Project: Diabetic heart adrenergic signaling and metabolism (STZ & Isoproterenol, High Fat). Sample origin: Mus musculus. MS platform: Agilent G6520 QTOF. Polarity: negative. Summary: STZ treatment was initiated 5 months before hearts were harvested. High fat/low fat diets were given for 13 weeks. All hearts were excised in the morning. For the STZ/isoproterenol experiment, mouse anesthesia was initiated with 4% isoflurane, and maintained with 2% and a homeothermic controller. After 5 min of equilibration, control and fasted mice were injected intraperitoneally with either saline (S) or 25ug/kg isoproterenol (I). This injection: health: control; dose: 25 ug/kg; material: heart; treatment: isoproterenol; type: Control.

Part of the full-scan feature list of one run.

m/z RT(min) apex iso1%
650.545 1.13 7.8e2 54
678.465 1.16 1.2e3 -
289.044 1.16 9.9e2 -
678.572 1.16 9.9e2 -
422.214 1.16 8.3e2 -
247.030 1.18 1.3e3 -
232.991 1.21 9.8e2 -
874.501 1.25 9.2e2 -
678.473 1.26 9.3e2 -
679.486 1.28 1.2e3 -
519.092 1.28 9.3e2 -
565.520 1.35 7.8e2 -
679.473 1.38 1.3e3 -
444.116 1.40 8.4e2 -
176.036 1.41 1.5e3 -
793.289 1.41 8.3e2 -
331.253 1.43 1.4e3 -
679.484 1.45 1.1e3 -
328.222 1.46 8.7e2 -
725.508 1.48 1.7e3 -
592.342 1.48 8.5e2 61
700.517 1.48 7.9e2 -
600.214 1.50 1.2e3 -
407.140 1.50 9.3e2 -
658.542 1.50 8.1e2 -
818.550 1.50 8.0e2 -
591.535 1.51 2.0e3 -
699.496 1.53 1.2e3 -
653.520 1.53 8.3e2 -
618.560 1.56 2.1e3 44
650.550 1.56 1.5e3 55
289.045 1.56 9.5e2 -
479.158 1.56 7.7e2 -
519.094 1.61 1.1e3 -
198.885 1.61 9.6e2 -
92.922 1.61 8.6e2 -
874.496 1.63 1.3e3 -
813.497 1.63 1.0e3 -
339.020 1.65 1.9e3 -
233.035 1.65 1.1e3 -
421.129 1.65 1.1e3 -
502.237 1.65 1.0e3 -
208.061 1.65 1.0e3 -
176.973 1.65 7.8e2 -
286.898 1.66 1.3e3 -
402.123 1.66 1.2e3 -
275.094 1.66 1.1e3 -
390.112 1.66 8.9e2 -
316.049 1.66 8.8e2 -
274.040 1.68 3.5e3 -
325.010 1.68 3.2e3 30
388.118 1.68 1.8e3 -
276.038 1.68 1.3e3 -
470.239 1.68 1.2e3 -
138.934 1.68 1.1e3 -
304.050 1.68 8.2e2 -
331.090 1.70 1.4e3 -
529.259 1.70 9.8e2 -
317.082 1.70 8.8e2 -
162.831 1.70 8.5e2 -
517.252 1.70 8.2e2 -
232.913 1.71 3.3e3 -
116.960 1.71 1.4e3 -
204.903 1.71 1.1e3 -
188.929 1.73 2.5e3 -
249.027 1.73 2.2e3 -
389.110 1.73 1.1e3 -
160.834 1.73 8.8e2 -
965.968 1.74 1.9e3 32
208.924 1.74 1.3e3 -
180.919 1.74 9.4e2 -
258.909 1.74 7.7e2 -
141.009 1.76 3.8e3 -
872.520 1.76 1.2e3 53
246.888 1.76 1.1e3 -
547.256 1.76 7.8e2 -
197.799 1.78 2.0e3 -
195.801 1.79 1.7e3 -
199.795 1.79 1.0e3 -
198.944 1.79 9.3e2 -
675.454 1.81 1.5e3 47
582.334 1.81 1.4e3 -
828.963 1.81 1.2e3 -
469.214 1.81 1.1e3 -
289.124 1.81 9.4e2 -
467.205 1.83 1.2e3 -
313.087 1.83 1.2e3 -
681.551 1.84 2.3e3 -
277.050 1.84 1.9e3 -
549.272 1.84 9.6e2 -
468.229 1.84 9.3e2 -
523.265 1.84 9.3e2 -
519.243 1.84 9.1e2 -
685.580 1.86 1.5e3 -
487.266 1.86 1.3e3 -
491.218 1.86 9.4e2 -
152.988 1.86 9.4e2 -
550.293 1.86 8.2e2 -
481.287 1.88 1.6e3 -
533.280 1.88 1.1e3 -
577.318 1.88 1.1e3 -
483.224 1.88 1.0e3 -
434.230 1.88 9.6e2 -
436.240 1.88 9.0e2 -
567.293 1.88 7.7e2 -
480.292 1.89 3.7e3 -
457.219 1.89 1.9e3 33
494.301 1.89 1.7e3 -
431.205 1.89 1.5e3 -
658.549 1.89 1.3e3 -
482.228 1.89 1.1e3 -
241.075 1.89 1.1e3 -
575.303 1.89 1.0e3 -
529.275 1.89 9.4e2 -
422.134 1.89 8.9e2 -
455.201 1.89 8.8e2 -
436.247 1.89 8.0e2 -
215.151 1.89 7.7e2 -
555.319 1.91 3.8e3 -
582.340 1.91 2.9e3 -
598.295 1.91 2.1e3 -
441.248 1.91 1.8e3 -
289.128 1.91 1.6e3 -
507.243 1.91 1.2e3 -
357.918 1.91 9.8e2 -
503.255 1.91 9.0e2 -
581.939 1.93 3.6e3 -
481.218 1.93 3.3e3 -
504.290 1.93 1.6e3 -
584.335 1.93 1.5e3 -
566.306 1.93 1.2e3 -
693.950 1.93 1.1e3 -
373.174 1.93 1.1e3 -
700.524 1.93 9.9e2 -
459.291 1.93 8.3e2 -
271.213 1.93 7.8e2 -
449.267 1.93 7.7e2 -
435.238 1.94 2.6e3 -
225.171 1.94 1.8e3 -
207.063 1.94 1.6e3 -
308.278 1.94 1.6e3 -
258.063 1.94 1.4e3 -
603.940 1.94 1.3e3 -
528.283 1.94 1.1e3 -
324.278 1.94 1.0e3 -
631.505 1.94 9.3e2 -
192.060 1.94 8.9e2 -
394.244 1.94 7.7e2 -
564.521 1.96 2.0e3 48
585.326 1.96 1.7e3 -
583.341 1.96 1.1e3 -
893.582 1.96 1.0e3 -
202.097 1.96 8.1e2 -
115.035 1.96 8.1e2 -
470.255 1.96 7.8e2 -
552.298 1.98 2.9e3 -
307.250 1.98 2.8e3 -
295.236 1.98 1.3e3 -
326.293 1.98 1.3e3 -
563.531 1.98 1.2e3 -
279.113 1.98 1.1e3 -
171.094 1.98 8.3e2 -
116.902 1.98 7.9e2 -
341.199 1.99 2.3e3 -
474.207 1.99 1.5e3 -
297.236 1.99 1.4e3 -
817.595 1.99 1.2e3 -
894.569 1.99 1.2e3 -
465.121 1.99 1.1e3 -
616.542 1.99 1.1e3 -
241.070 1.99 1.0e3 -
872.542 1.99 9.8e2 -
199.157 1.99 8.9e2 -
333.263 1.99 8.7e2 -
277.109 2.01 2.3e3 -
265.100 2.01 2.3e3 -
343.214 2.01 2.0e3 -
892.578 2.01 1.9e3 -
269.226 2.01 1.6e3 -
632.575 2.01 1.3e3 -
706.502 2.01 1.0e3 -
760.501 2.01 9.9e2 -
870.559 2.01 9.4e2 -
85.024 2.01 9.4e2 -
601.225 2.01 8.9e2 -
192.057 2.01 8.9e2 -
621.581 2.01 8.8e2 -
447.180 2.01 8.4e2 -
485.275 2.01 8.3e2 -
644.573 2.03 3.7e3 -
345.267 2.03 1.9e3 -
402.278 2.03 1.5e3 -
793.280 2.03 1.1e3 -
298.261 2.03 1.0e3 -
278.211 2.03 9.7e2 -
60.990 2.03 9.4e2 -
123.005 2.04 2.4e3 -
112.045 2.04 2.2e3 -
168.058 2.04 2.0e3 -
165.065 2.04 2.0e3 -
116.956 2.04 1.3e3 -
239.226 2.04 9.2e2 -
118.898 2.04 9.1e2 -
323.186 2.04 8.7e2 -
134.041 2.06 2.6e3 -
211.073 2.06 2.6e3 -
479.160 2.06 1.9e3 -
403.288 2.06 1.7e3 -
405.282 2.06 1.6e3 -
419.327 2.06 9.9e2 -
352.308 2.06 9.1e2 -
366.319 2.06 9.0e2 -
111.016 2.06 7.8e2 -
282.387 2.06 7.7e2 -
599.214 2.08 3.4e3 60
163.053 2.08 2.4e3 -
93.029 2.08 2.2e3 -
228.194 2.08 1.0e3 -
92.923 2.08 7.9e2 -
648.605 2.09 3.5e3 43
285.087 2.09 3.4e3 26
634.593 2.09 3.4e3 43
552.311 2.09 2.7e3 50
144.038 2.09 2.4e3 -
359.105 2.09 2.1e3 -
213.117 2.09 2.0e3 -
645.576 2.09 1.8e3 -
343.300 2.09 1.2e3 -
480.171 2.09 9.6e2 -
551.322 2.11 3.7e3 -
371.053 2.11 3.5e3 38
706.600 2.11 3.3e3 -
149.001 2.11 3.2e3 -
725.511 2.11 2.9e3 61
643.551 2.11 2.8e3 -
473.365 2.11 2.6e3 -
443.317 2.11 2.5e3 -
675.493 2.11 2.4e3 -
708.619 2.11 2.4e3 -
694.609 2.11 2.1e3 -
263.105 2.11 1.8e3 -
240.049 2.11 1.5e3 -
676.509 2.11 1.2e3 -
91.017 2.11 1.2e3 -
534.372 2.11 8.1e2 -
778.547 2.13 1.5e3 -
593.351 2.13 1.5e3 -
715.559 2.13 1.5e3 -
222.088 2.13 1.3e3 -
289.057 2.13 1.0e3 -
908.434 2.13 9.4e2 -
258.064 2.14 3.7e3 -
822.593 2.14 3.6e3 -
392.244 2.14 3.3e3 -
823.599 2.14 3.1e3 46
816.529 2.14 3.1e3 -
600.495 2.14 2.9e3 -
108.990 2.14 2.9e3 -
820.551 2.14 2.2e3 -
724.506 2.14 2.2e3 -
796.554 2.14 1.9e3 -
850.615 2.14 1.8e3 78
836.579 2.14 1.7e3 -
819.576 2.14 1.6e3 -
804.552 2.14 1.4e3 -
599.507 2.14 1.4e3 -
260.061 2.14 1.3e3 -
774.534 2.14 1.3e3 -
766.517 2.14 1.2e3 -
768.517 2.14 1.2e3 -
746.493 2.14 1.2e3 -
509.341 2.14 1.2e3 -
858.570 2.14 1.2e3 -
592.341 2.14 1.1e3 -
789.527 2.14 1.1e3 -
761.525 2.14 1.0e3 -
906.433 2.14 1.0e3 -
864.451 2.14 9.2e2 -
860.571 2.14 9.1e2 -
797.544 2.14 9.0e2 -
750.524 2.14 8.1e2 -
302.054 2.16 3.6e3 -
707.507 2.16 3.6e3 -
390.237 2.16 3.0e3 -
849.627 2.16 2.9e3 -
698.493 2.16 2.5e3 70
632.487 2.16 2.5e3 -
834.559 2.16 2.3e3 -
748.505 2.16 1.9e3 63
603.474 2.16 1.8e3 -
449.159 2.16 1.8e3 37
447.307 2.16 1.6e3 -
808.543 2.16 1.4e3 -
304.052 2.16 1.4e3 -
937.975 2.16 1.4e3 -
835.581 2.16 1.3e3 -
1035.728 2.16 1.2e3 56
247.034 2.16 1.1e3 -
440.241 2.16 1.1e3 -
774.524 2.16 1.0e3 -
779.537 2.16 1.0e3 78
1007.700 2.16 8.6e2 84
825.564 2.16 8.3e2 -
422.282 2.16 8.2e2 -
745.536 2.16 8.2e2 -
864.625 2.16 7.9e2 -
419.278 2.18 3.6e3 28
587.299 2.18 3.4e3 50
513.317 2.18 2.8e3 37
691.482 2.18 2.0e3 -
818.565 2.18 1.7e3 -
515.305 2.18 1.4e3 -
365.230 2.18 1.2e3 -
752.534 2.18 1.1e3 -
935.591 2.18 1.0e3 -
231.034 2.18 9.5e2 -
692.501 2.18 9.2e2 -
269.044 2.18 8.8e2 -
753.528 2.19 2.5e3 72
1009.713 2.19 2.0e3 58
760.525 2.19 1.7e3 -
281.029 2.19 1.5e3 -
696.552 2.19 1.3e3 -
1017.193 2.19 1.1e3 82
699.585 2.19 1.0e3 -
719.522 2.19 9.5e2 -
837.597 2.19 8.5e2 -
613.876 2.19 8.4e2 -
279.032 2.21 3.7e3 -
1121.667 2.21 3.2e3 76
730.505 2.21 3.1e3 -
229.038 2.21 2.2e3 -
695.491 2.21 1.5e3 -
781.529 2.21 1.1e3 -
1165.222 2.21 8.6e2 -
602.504 2.23 3.5e3 -
604.504 2.23 1.6e3 -
421.277 2.23 1.4e3 -
779.522 2.23 1.4e3 -
832.609 2.23 1.0e3 -
858.558 2.23 9.5e2 -
746.508 2.23 8.5e2 -
738.318 2.23 8.1e2 -
661.464 2.24 2.5e3 50
711.536 2.24 1.4e3 -
767.530 2.24 9.9e2 -
875.580 2.24 7.7e2 -
733.523 2.26 3.5e3 48
757.529 2.26 3.4e3 48
702.579 2.26 1.8e3 -
1121.985 2.26 1.6e3 -
736.543 2.26 1.2e3 -
728.536 2.26 1.2e3 -
739.317 2.26 9.6e2 -
761.539 2.26 8.9e2 -
1015.192 2.26 8.8e2 -
1161.956 2.26 8.4e2 -
1112.952 2.28 2.1e3 32
711.918 2.28 2.0e3 -
697.517 2.28 1.2e3 -
842.943 2.28 8.0e2 -
495.382 2.28 7.7e2 -
124.000 2.29 2.6e3 -
136.884 2.29 2.6e3 -
717.505 2.29 2.3e3 -
752.546 2.29 1.4e3 -
713.556 2.29 1.1e3 -
877.918 2.29 1.1e3 -
737.315 2.29 1.1e3 -
675.468 2.29 1.0e3 -
739.558 2.29 1.0e3 -
745.901 2.29 9.6e2 -
714.561 2.29 8.8e2 -
693.492 2.29 8.7e2 -
661.479 2.31 3.8e3 50
735.538 2.31 2.6e3 -
991.922 2.31 2.5e3 26
755.522 2.31 2.1e3 60
691.954 2.31 1.4e3 -
708.527 2.31 1.2e3 -
829.541 2.31 9.6e2 -
615.876 2.31 9.1e2 -
841.941 2.33 3.7e3 -
669.544 2.33 3.2e3 -
689.493 2.33 1.9e3 -
515.135 2.33 1.8e3 -
709.527 2.33 1.7e3 -
737.540 2.33 1.4e3 49
1009.975 2.33 1.3e3 -
517.131 2.33 1.2e3 -
631.965 2.33 1.1e3 -
135.888 2.33 1.0e3 -
665.488 2.33 8.9e2 -
712.566 2.33 8.8e2 -
248.963 2.33 8.4e2 -
117.922 2.33 8.3e2 -
751.543 2.34 2.0e3 -
1159.957 2.34 2.0e3 40
323.062 2.34 1.9e3 -
395.081 2.34 1.8e3 -
